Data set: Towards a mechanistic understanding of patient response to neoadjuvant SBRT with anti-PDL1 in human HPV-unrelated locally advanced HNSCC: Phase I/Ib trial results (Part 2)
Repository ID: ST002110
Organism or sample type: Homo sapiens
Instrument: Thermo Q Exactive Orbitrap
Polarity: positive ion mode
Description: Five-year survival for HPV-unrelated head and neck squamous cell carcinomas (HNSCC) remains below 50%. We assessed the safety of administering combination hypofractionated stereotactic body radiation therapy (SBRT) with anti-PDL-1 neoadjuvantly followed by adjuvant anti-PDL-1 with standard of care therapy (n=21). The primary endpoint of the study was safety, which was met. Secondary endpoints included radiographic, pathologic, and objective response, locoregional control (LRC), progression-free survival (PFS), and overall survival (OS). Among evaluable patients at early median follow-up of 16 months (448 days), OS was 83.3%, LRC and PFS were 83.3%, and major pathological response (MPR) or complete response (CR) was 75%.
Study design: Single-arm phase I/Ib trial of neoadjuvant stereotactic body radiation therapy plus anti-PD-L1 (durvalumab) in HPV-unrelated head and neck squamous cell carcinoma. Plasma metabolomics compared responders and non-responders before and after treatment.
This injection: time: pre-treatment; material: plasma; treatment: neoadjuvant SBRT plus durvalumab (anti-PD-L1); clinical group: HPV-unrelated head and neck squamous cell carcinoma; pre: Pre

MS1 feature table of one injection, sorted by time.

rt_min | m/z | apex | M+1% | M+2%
0.58 | 115.957 | 1.8e5 | - | -
0.58 | 302.003 | 1.7e5 | - | -
0.58 | 325.019 | 1.7e5 | - | -
0.58 | 263.946 | 1.7e5 | - | -
0.58 | 298.966 | 1.7e5 | - | -
0.58 | 244.085 | 1.7e5 | - | -
0.58 | 133.968 | 1.6e5 | - | -
0.58 | 483.904 | 1.6e5 | - | -
0.58 | 165.070 | 1.5e5 | - | -
0.58 | 88.953 | 1.5e5 | - | -
0.58 | 305.912 | 1.3e5 | - | -
0.58 | 142.976 | 1.3e5 | - | -
0.58 | 340.996 | 1.2e5 | - | -
0.58 | 260.935 | 1.0e5 | - | -
0.58 | 416.899 | 9.6e4 | - | -
0.58 | 160.987 | 9.6e4 | - | -
0.58 | 75.032 | 9.3e4 | - | -
0.58 | 108.067 | 8.7e4 | - | -
0.58 | 154.036 | 3.9e5 | - | -
0.58 | 159.017 | 3.9e5 | - | -
0.58 | 346.908 | 3.5e5 | - | -
0.58 | 229.937 | 3.1e5 | - | -
0.58 | 442.877 | 3.1e5 | - | -
0.58 | 279.924 | 2.6e5 | - | -
0.58 | 117.990 | 2.4e5 | - | -
0.58 | 101.053 | 2.3e5 | - | -
0.58 | 273.916 | 2.2e5 | - | -
0.58 | 371.957 | 2.0e5 | - | -
0.58 | 170.041 | 1.9e5 | - | -
0.58 | 182.962 | 1.7e5 | - | -
0.58 | 387.934 | 1.7e5 | - | -
0.58 | 203.059 | 1.6e5 | - | -
0.58 | 161.014 | 1.6e5 | - | -
0.58 | 155.013 | 1.6e5 | - | -
0.58 | 92.042 | 1.6e5 | - | -
0.58 | 258.943 | 1.2e5 | - | -
0.58 | 195.062 | 1.2e5 | - | -
0.58 | 236.958 | 1.1e5 | - | -
0.59 | 107.529 | 9.4e4 | - | -
0.59 | 272.961 | 3.9e5 | - | -
